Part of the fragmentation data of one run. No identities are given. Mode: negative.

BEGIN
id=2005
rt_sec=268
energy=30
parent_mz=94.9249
	peak 76.970 / 74
	peak 94.925 / 999
END

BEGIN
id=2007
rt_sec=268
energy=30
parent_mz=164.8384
	peak 164.836 / 999
END

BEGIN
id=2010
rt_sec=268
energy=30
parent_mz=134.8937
	peak 99.926 / 46
	peak 123.854 / 21
	peak 134.894 / 999
END

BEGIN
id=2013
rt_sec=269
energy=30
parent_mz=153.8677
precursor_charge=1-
	peak 57.088 / 24
	peak 70.991 / 27
	peak 105.999 / 29
	peak 153.868 / 999
END

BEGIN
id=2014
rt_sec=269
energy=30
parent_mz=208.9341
	peak 71.860 / 283
	peak 92.996 / 999
	peak 127.256 / 330
	peak 127.869 / 538
	peak 145.008 / 373
END

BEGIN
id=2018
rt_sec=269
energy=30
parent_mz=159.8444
	peak 55.222 / 35
	peak 55.375 / 34
	peak 94.013 / 34
	peak 159.844 / 999
END

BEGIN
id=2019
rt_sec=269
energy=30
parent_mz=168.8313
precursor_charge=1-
	peak 92.996 / 29
	peak 128.995 / 42
	peak 130.068 / 24
	peak 134.865 / 51
	peak 168.832 / 999
END

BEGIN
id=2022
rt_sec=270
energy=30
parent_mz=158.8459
	peak 68.996 / 16
	peak 92.996 / 26
	peak 158.846 / 999
END

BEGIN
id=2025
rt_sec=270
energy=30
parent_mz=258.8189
	peak 174.999 / 29
	peak 218.988 / 36
	peak 220.845 / 494
	peak 222.842 / 999
	peak 258.818 / 47
END

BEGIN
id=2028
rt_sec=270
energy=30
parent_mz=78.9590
	peak 78.959 / 999
END

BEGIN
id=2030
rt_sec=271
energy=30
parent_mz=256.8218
	peak 68.924 / 15
	peak 92.928 / 25
	peak 94.925 / 32
	peak 219.846 / 28
	peak 220.845 / 999
	peak 221.843 / 34
	peak 236.998 / 21
	peak 256.822 / 21
END

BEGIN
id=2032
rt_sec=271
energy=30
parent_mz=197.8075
	peak 160.841 / 370
	peak 162.839 / 999
	peak 197.808 / 819
END

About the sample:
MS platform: Thermo Q Exactive HF hybrid Orbitrap
Run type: pooled QC
Sample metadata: material: HEK cells; chromatography: HILIC; XBridge BEH Amide (100 x 2.1mm,2.5um)
Project: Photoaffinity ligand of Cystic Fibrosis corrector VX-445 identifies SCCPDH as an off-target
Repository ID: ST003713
